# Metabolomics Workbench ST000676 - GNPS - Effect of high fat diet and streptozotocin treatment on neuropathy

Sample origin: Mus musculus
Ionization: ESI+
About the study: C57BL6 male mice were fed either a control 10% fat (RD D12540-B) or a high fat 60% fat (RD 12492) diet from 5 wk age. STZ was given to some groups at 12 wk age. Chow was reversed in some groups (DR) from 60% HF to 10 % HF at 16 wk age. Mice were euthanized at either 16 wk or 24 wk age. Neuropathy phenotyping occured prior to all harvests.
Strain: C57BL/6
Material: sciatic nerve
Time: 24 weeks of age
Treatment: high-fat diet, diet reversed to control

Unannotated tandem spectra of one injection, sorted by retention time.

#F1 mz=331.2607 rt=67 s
59.0614:6 91.0544:51 92.0576:30 98.9821:3 105.0723:3 121.0268:4 149.0228:86 150.0269:59 205.0817:18 206.0888:35 235.0397:6 240.0755:9 282.2169:6 290.1572:10 296.2729:5 313.1483:5 314.1455:100 314.1747:7 314.1888:4 314.2438:4 314.2626:6 331.2610:52

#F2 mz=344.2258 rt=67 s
98.9839:7 121.0950:2 152.0574:3 174.9930:4 205.1309:3 215.0259:4 233.0334:4 251.0049:4 251.0463:4 253.2181:3 267.2403:4 295.2282:14 302.1536:3 303.1385:4 309.2762:10 327.0066:15 327.0780:100 327.2026:5 327.2533:11 327.2661:6 327.2918:4 344.2274:12

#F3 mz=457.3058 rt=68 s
59.0631:11 71.0611:1 88.1096:5 132.1325:2 135.0756:1 229.1317:4 296.2030:5 296.2892:1 299.1666:4 337.2119:12 352.9362:1 397.2261:2 397.2880:2 399.2509:5 423.2390:3 440.2392:3 440.2748:3 457.3078:100

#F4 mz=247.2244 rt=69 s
89.0571:20 97.0975:21 99.0777:35 104.9926:22 107.0503:41 107.0754:43 109.0603:18 121.0282:55 135.0849:72 149.0574:100 149.0899:22 161.0982:53 177.1581:17 189.1485:17 191.1058:41 191.1473:17 212.1343:63 229.1600:93 230.1060:19 230.1433:21 230.1499:34 230.1578:25

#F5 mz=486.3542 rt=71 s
88.1126:29 200.2317:1 298.2765:1 299.1693:2 314.2666:1 365.1584:1 399.2441:6 399.2685:1 426.2166:1 427.2267:8 427.2444:3 433.3620:1 445.2483:1 450.2778:1 451.3717:1 451.3837:2 469.2480:1 469.2801:1 469.3167:2 469.3460:2 484.7997:1 486.3555:100

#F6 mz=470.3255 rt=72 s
113.0619:4 173.1352:2 247.1354:6 369.2104:1 411.2265:3 411.2550:60 435.3357:2 453.2265:11 453.3159:1 470.3237:100

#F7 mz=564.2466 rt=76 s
119.0838:1 133.0636:4 179.9864:1 269.1158:1 279.1226:1 279.1359:1 367.1903:2 367.2117:1 395.1805:1 413.1697:1 413.2015:10 459.1972:1 459.2227:1 461.1994:2 503.1874:29 519.2448:1 521.2162:7 529.8898:1 547.2559:1 547.2845:2 547.3353:1 564.2483:100

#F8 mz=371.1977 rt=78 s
59.0635:100 88.1131:18 111.0437:21 129.0555:65 132.0520:11 147.0680:18 159.0246:18 172.1216:16 215.0801:11 241.1782:26 256.2067:12 257.2136:23 259.1897:16 284.1564:12 298.2236:29 314.2836:30 336.2899:22 353.2847:23 353.3075:39 353.3351:30 354.3733:66 355.0790:14

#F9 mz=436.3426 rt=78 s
59.0615:1 113.0581:2 113.1343:1 121.0666:1 149.0231:21 167.0325:8 169.1148:1 235.0719:1 261.1406:2 279.1617:5 376.2549:17 376.2795:5 377.1198:6 377.1395:1 377.1724:1 377.2509:4 377.2683:1 391.2760:27 391.3044:3 401.2263:2 419.2223:1 436.3366:100

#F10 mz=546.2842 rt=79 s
121.0646:7 184.0723:57 185.0748:12 186.0813:6 207.9946:10 209.1224:6 247.2077:12 291.2337:18 335.2563:6 339.2972:6 343.1860:6 359.2079:6 379.2852:6 403.2306:24 441.2348:7 459.2560:14 485.1963:9 485.2138:6 487.2231:8 528.3379:8 529.2587:6 529.3729:100

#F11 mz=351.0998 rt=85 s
107.0462:6 121.0358:13 135.0799:12 145.0632:6 145.0998:5 149.0563:15 149.0699:7 163.1109:6 173.0896:9 179.1121:11 184.1040:5 201.1282:17 229.1213:20 239.1251:7 248.1242:7 255.1352:5 291.2258:6 333.1718:6 333.2272:6 333.2723:12 333.3123:10 351.1035:100

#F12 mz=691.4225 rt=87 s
301.1405:30 413.2646:100 691.4222:43

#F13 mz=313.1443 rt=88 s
65.0405:2 91.0545:51 91.0823:2 121.0282:19 149.0227:72 149.0591:29 170.0501:3 191.0680:3 205.0873:22 210.1481:2 221.1328:2 239.0684:2 253.2192:3 255.2477:4 285.3008:3 295.2027:2 295.2536:5 296.2488:3 313.1469:100

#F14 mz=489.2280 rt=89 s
77.0349:9 79.0629:3 99.0906:3 105.0708:100 119.0502:31 211.0739:5 247.0892:11 249.1065:13 265.1181:6 293.1100:3 357.2766:10 369.1764:31 383.1477:42 392.3459:32 429.1185:4 454.3564:27

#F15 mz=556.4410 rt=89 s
89.0596:2 133.0873:7 177.1100:3 265.1706:2 283.1763:2 371.2319:21 415.2841:75 453.1647:3 498.2336:2 539.4183:5 556.4451:100

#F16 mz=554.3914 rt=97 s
184.0726:10 478.3304:6 496.3404:100 554.3932:15

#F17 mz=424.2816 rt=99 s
85.0294:4 89.0598:3 98.9838:2 109.1002:3 133.0873:6 149.0250:3 155.0086:33 239.1485:27 253.2527:12 365.2666:5 407.2549:100 407.3369:14 424.2821:46

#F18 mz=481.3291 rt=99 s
339.2883:13 340.2929:100

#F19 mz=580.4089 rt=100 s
184.0728:26 301.1410:10 302.1443:10 504.3403:4 522.3560:100 580.4032:23

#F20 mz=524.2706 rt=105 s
104.1073:11 105.1099:4 125.0003:3 184.0732:58 185.0760:25 186.0769:17 339.2901:15 341.2943:3 463.2203:21 506.3508:39 524.2747:100

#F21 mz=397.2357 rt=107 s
59.0628:5 119.0246:3 121.0292:10 145.0673:4 149.0582:47 163.0753:9 173.0972:4 187.1123:6 191.1067:18 215.1453:4 219.1374:46 233.1523:8 295.1759:5 338.3417:5 339.2330:3 351.2007:15 379.2626:4 379.3040:4 379.3219:4 380.2782:3 380.3187:9 397.2403:100

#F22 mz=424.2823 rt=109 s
57.0737:3 83.0878:3 85.0321:2 85.1032:4 89.0596:5 95.0882:3 133.0858:7 149.0236:5 155.0094:37 165.1304:3 195.1205:3 239.1452:14 239.1662:2 253.2520:10 389.2581:2 407.2581:100 407.3374:52 424.2835:51

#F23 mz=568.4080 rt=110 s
184.0726:31 492.3488:3 510.3551:100 568.4106:15

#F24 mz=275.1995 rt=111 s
65.0397:3 69.0709:2 98.9777:3 107.0491:4 111.1221:4 121.0270:32 121.0653:4 135.0759:2 145.0648:3 147.0804:2 149.0590:80 159.0841:2 177.0914:3 189.1319:5 191.1065:6 219.1258:8 256.9590:5 257.1876:7 258.0658:4 258.1351:3 258.1560:2 275.2013:100

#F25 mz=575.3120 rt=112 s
59.0617:8 149.0221:22 150.0275:6 205.0847:13 206.0899:11 279.1587:26 280.1618:27 296.1855:2 297.2393:2 558.3271:2 575.3085:100

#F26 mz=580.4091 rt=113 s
104.1085:2 184.0724:15 282.2800:4 284.2954:6 301.1435:25 302.1440:25 302.3055:17 457.2045:3 504.3379:3 518.2559:5 522.3544:100 537.2712:3 580.4088:23

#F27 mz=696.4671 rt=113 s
104.1062:1 184.0724:3 300.3057:4 391.2881:2 510.3695:11 510.4062:5 511.3936:4 522.3549:54 522.3750:24 532.3344:20 581.5491:3 619.2927:21 619.3094:7 696.4638:100

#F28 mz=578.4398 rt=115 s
136.9324:3 184.0718:3 228.2601:3 252.2680:3 282.2809:65 300.2878:44 301.1414:6 321.2051:4 437.3195:7 457.2040:100 517.1403:3 518.2581:99 548.3030:11 576.5859:3 578.4459:69

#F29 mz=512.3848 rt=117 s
86.0976:4 104.1076:25 105.1102:9 125.0006:7 184.0730:100 185.0759:49 186.0770:37 329.2976:5 494.3504:72 510.7343:6

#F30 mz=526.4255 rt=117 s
89.0606:3 133.0861:7 177.1115:3 221.1371:1 239.1453:2 283.1784:1 327.2014:35 341.3072:3 385.2752:2 509.4048:11 526.4302:100
